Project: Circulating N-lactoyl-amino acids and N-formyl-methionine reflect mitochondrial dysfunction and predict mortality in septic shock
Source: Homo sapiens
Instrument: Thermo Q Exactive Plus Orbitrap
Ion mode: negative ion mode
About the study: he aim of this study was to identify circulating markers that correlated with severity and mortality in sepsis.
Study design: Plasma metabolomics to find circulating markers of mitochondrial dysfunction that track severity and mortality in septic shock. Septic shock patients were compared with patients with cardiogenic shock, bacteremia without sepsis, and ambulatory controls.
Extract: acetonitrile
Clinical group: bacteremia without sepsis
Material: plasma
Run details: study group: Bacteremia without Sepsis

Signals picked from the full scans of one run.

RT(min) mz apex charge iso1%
4.50 589.300 9.8e4 - -
4.50 304.044 7.5e4 - -
4.50 253.119 6.6e4 - -
4.50 328.984 5.9e4 - -
4.50 140.072 4.6e4 - -
4.50 490.129 4.2e4 - -
4.50 118.051 4.1e4 - -
4.52 260.023 7.1e5 - -
4.52 211.082 5.1e5 - -
4.52 156.991 4.2e5 - -
4.52 293.105 3.5e5 - -
4.52 282.005 2.8e5 - -
4.52 220.083 2.7e5 - -
4.52 358.060 2.3e5 - -
4.52 249.079 2.2e5 - -
4.52 354.140 2.1e5 - -
4.52 137.036 1.8e5 - -
4.52 309.100 1.8e5 - -
4.52 252.089 1.2e5 - -
4.52 233.057 1.2e5 - -
4.52 263.012 9.5e4 - -
4.52 280.104 9.0e4 - -
4.52 305.023 7.7e4 - -
4.52 122.025 6.3e4 - -
4.52 317.052 6.2e4 - -
4.52 380.042 5.9e4 - -
4.52 275.071 5.3e4 - -
4.52 234.976 5.0e4 - -
4.52 165.077 4.9e4 - -
4.52 364.009 3.8e4 - -
4.52 345.015 3.8e4 - -
4.52 158.046 3.7e4 - -
4.54 74.025 9.9e5 - -
4.54 300.112 8.2e5 1 9
4.54 310.119 5.4e5 - -
4.54 337.125 4.2e5 - -
4.54 339.110 3.7e5 1 9
4.54 124.002 3.2e5 - -
4.54 380.137 2.3e5 - -
4.54 102.056 2.3e5 - -
4.54 223.020 1.8e5 - -
4.54 138.017 1.7e5 - -
4.54 194.067 1.3e5 - -
4.54 100.077 1.3e5 - -
4.54 193.035 1.1e5 - -
4.54 206.002 1.1e5 - -
4.54 176.056 1.1e5 - -
4.54 651.386 9.9e4 - -
4.54 126.056 9.4e4 - -
4.54 174.041 5.1e4 - -
4.54 166.049 4.6e4 - -
4.54 198.976 3.6e4 - -
4.56 369.134 1.0e6 1 18
4.56 150.039 3.6e5 - -
4.56 278.093 3.6e5 - -
4.56 120.996 2.9e5 - -
4.56 230.047 2.7e5 - -
4.56 100.041 2.0e5 - -
4.56 77.007 2.0e5 - -
4.56 188.036 1.6e5 - -
4.56 342.086 1.3e5 - -
4.56 199.059 1.2e5 - -
4.56 76.012 1.1e5 - -
4.56 155.046 9.2e4 - -
4.56 338.114 8.5e4 - -
4.56 339.141 8.5e4 - -
4.56 205.119 5.7e4 - -
4.56 198.090 4.9e4 - -
4.56 243.099 3.8e4 - -
4.58 340.125 1.0e6 1 14
4.58 258.075 7.3e5 1 10
4.58 102.020 6.7e5 - -
4.58 342.140 5.9e5 - -
4.58 365.120 5.2e5 - -
4.58 203.037 4.1e5 - -
4.58 271.155 3.7e5 - -
4.58 367.136 3.2e5 - -
4.58 247.063 2.6e5 - -
4.58 311.061 2.1e5 - -
4.58 217.053 1.2e5 - -
4.58 201.038 1.1e5 - -
4.58 363.123 9.1e4 - -
4.58 301.060 8.9e4 - -
4.58 191.093 8.1e4 - -
4.58 173.026 7.9e4 - -
4.58 176.994 7.5e4 - -
4.58 282.119 3.8e4 - -
4.59 222.098 9.6e5 1 8
4.59 82.030 4.6e5 - -
4.59 371.149 4.1e5 1 17
4.59 153.003 3.8e5 - -
4.59 372.097 2.9e5 - -
4.59 307.084 2.2e5 1 15
4.59 374.113 1.7e5 - -
4.59 451.987 8.5e4 - -
4.59 498.014 7.9e4 - -
4.59 557.149 6.6e4 - -
4.59 153.011 6.5e4 - -
4.59 516.024 4.3e4 - -
4.59 146.034 4.0e4 - -
